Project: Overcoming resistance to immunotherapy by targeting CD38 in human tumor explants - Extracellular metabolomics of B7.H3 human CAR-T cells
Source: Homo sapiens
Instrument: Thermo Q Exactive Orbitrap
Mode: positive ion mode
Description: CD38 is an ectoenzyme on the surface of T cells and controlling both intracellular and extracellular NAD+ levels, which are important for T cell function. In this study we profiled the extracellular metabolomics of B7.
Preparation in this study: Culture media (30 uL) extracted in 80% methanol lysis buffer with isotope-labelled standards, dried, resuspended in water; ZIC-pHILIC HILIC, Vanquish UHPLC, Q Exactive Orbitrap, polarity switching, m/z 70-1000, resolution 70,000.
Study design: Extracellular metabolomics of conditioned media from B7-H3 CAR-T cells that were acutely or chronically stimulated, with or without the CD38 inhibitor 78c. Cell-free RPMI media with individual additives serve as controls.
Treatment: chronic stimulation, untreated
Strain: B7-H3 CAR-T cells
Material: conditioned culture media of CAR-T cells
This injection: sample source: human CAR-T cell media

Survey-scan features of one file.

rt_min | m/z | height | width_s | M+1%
4.44 | 597.205 | 1.7e6 | 10 | 34
4.44 | 261.108 | 1.0e6 | 16 | -
4.44 | 324.092 | 1.0e6 | 15 | -
4.44 | 217.064 | 9.7e5 | 16 | -
4.44 | 437.150 | 7.4e5 | 5 | -
4.44 | 298.103 | 6.6e5 | 28 | -
4.44 | 303.071 | 5.8e5 | 22 | -
4.44 | 393.069 | 5.2e5 | 16 | -
4.44 | 252.090 | 5.0e5 | 17 | -
4.44 | 253.131 | 4.7e5 | 54 | -
4.44 | 275.139 | 4.4e5 | 28 | -
4.44 | 353.081 | 4.1e5 | 13 | -
4.44 | 176.038 | 3.9e5 | 22 | -
4.44 | 144.138 | 3.7e5 | 15 | -
4.46 | 146.118 | 1.7e6 | 23 | -
4.46 | 297.108 | 1.2e6 | 40 | -
4.46 | 440.149 | 1.1e6 | 31 | -
4.46 | 217.082 | 9.8e5 | 18 | -
4.46 | 347.083 | 6.7e5 | 21 | -
4.46 | 246.114 | 6.7e5 | 13 | -
4.46 | 352.939 | 4.1e5 | 24 | -
4.48 | 204.087 | 3.7e6 | 21 | 9
4.48 | 550.198 | 1.1e6 | 11 | 34
4.48 | 467.196 | 1.1e6 | 14 | 27
4.48 | 353.087 | 6.9e5 | 14 | -
4.48 | 371.168 | 4.3e5 | 9 | -
4.48 | 377.105 | 4.2e5 | 28 | -
4.48 | 244.118 | 4.1e5 | 15 | -
4.50 | 114.061 | 3.5e6 | 16 | -
4.50 | 114.098 | 1.3e6 | 5 | -
4.50 | 166.050 | 5.5e5 | 10 | -
4.52 | 422.186 | 3.5e6 | 23 | 19
4.52 | 403.183 | 1.7e6 | 8 | -
4.52 | 182.129 | 7.7e5 | 13 | -
4.54 | 173.092 | 2.5e6 | 21 | -
4.54 | 210.134 | 2.2e6 | 17 | -
4.54 | 139.087 | 1.9e6 | 13 | -
4.54 | 114.033 | 1.7e6 | 8 | -
4.54 | 370.154 | 1.1e6 | 31 | -
4.54 | 183.094 | 1.0e6 | 7 | -
4.54 | 261.071 | 8.6e5 | 8 | -
4.54 | 167.076 | 5.2e5 | 20 | -
4.55 | 358.154 | 3.9e6 | 21 | -
4.55 | 114.099 | 2.4e6 | 14 | -
4.55 | 198.078 | 1.1e6 | 10 | -
4.55 | 164.118 | 1.1e6 | 9 | -
4.55 | 114.052 | 1.0e6 | 9 | -
4.55 | 114.058 | 9.3e5 | 16 | -
4.55 | 198.097 | 8.0e5 | 14 | -
4.55 | 155.093 | 6.4e5 | 26 | -
4.55 | 413.054 | 4.3e5 | 9 | -
4.57 | 114.072 | 3.1e6 | 17 | -
4.57 | 116.071 | 2.9e6 | 17 | -
4.57 | 114.059 | 1.4e6 | 11 | -
4.57 | 123.040 | 7.4e5 | 91 | -
4.57 | 326.146 | 6.4e5 | 18 | -
4.57 | 117.087 | 4.2e5 | 9 | -
4.59 | 86.071 | 2.7e6 | 16 | -
4.59 | 152.022 | 4.8e5 | 11 | -
4.61 | 227.114 | 5.9e5 | 14 | -
4.61 | 242.158 | 4.8e5 | 22 | -
4.61 | 118.082 | 4.3e5 | 11 | -
4.63 | 128.034 | 9.4e5 | 13 | -
4.65 | 212.103 | 2.8e6 | 28 | 12
4.65 | 228.122 | 1.8e6 | 13 | -
4.65 | 279.131 | 6.0e5 | 14 | -
4.65 | 322.176 | 5.5e5 | 32 | -
4.65 | 441.198 | 5.2e5 | 16 | -
4.67 | 339.141 | 2.0e6 | 10 | -
4.67 | 129.066 | 1.8e6 | 15 | -
4.67 | 488.158 | 6.7e5 | 13 | -
4.69 | 114.073 | 1.9e6 | 15 | -
4.69 | 144.081 | 1.3e6 | 5 | -
4.69 | 114.079 | 9.1e5 | 16 | -
4.69 | 333.177 | 7.7e5 | 20 | -
4.71 | 402.115 | 2.3e6 | 16 | 17
4.71 | 96.056 | 4.6e5 | 23 | -
4.73 | 226.082 | 2.4e6 | 14 | -
4.73 | 397.081 | 1.1e6 | 62 | -
4.73 | 198.080 | 8.6e5 | 16 | -
4.73 | 350.121 | 5.9e5 | 25 | -
4.73 | 352.198 | 4.6e5 | 11 | -
4.75 | 86.060 | 3.1e6 | 6 | -
4.75 | 241.155 | 3.0e6 | 25 | -
4.75 | 124.087 | 2.1e6 | 9 | -
4.75 | 508.187 | 8.6e5 | 6 | -
4.75 | 233.096 | 6.8e5 | 21 | -
4.75 | 330.144 | 5.0e5 | 16 | -
4.75 | 237.087 | 4.7e5 | 43 | -
4.75 | 189.070 | 4.7e5 | 26 | -
4.77 | 278.087 | 1.8e6 | 16 | -
4.77 | 311.037 | 7.5e5 | 21 | -
4.77 | 151.098 | 7.1e5 | 9 | -
4.77 | 359.158 | 6.5e5 | 20 | -
4.77 | 193.109 | 6.3e5 | 15 | -
4.77 | 176.092 | 3.8e5 | 9 | -
4.78 | 114.037 | 2.2e6 | 8 | -
4.78 | 156.077 | 1.0e6 | 53 | -
4.78 | 170.093 | 1.0e6 | 14 | -
4.78 | 241.064 | 9.8e5 | 20 | -
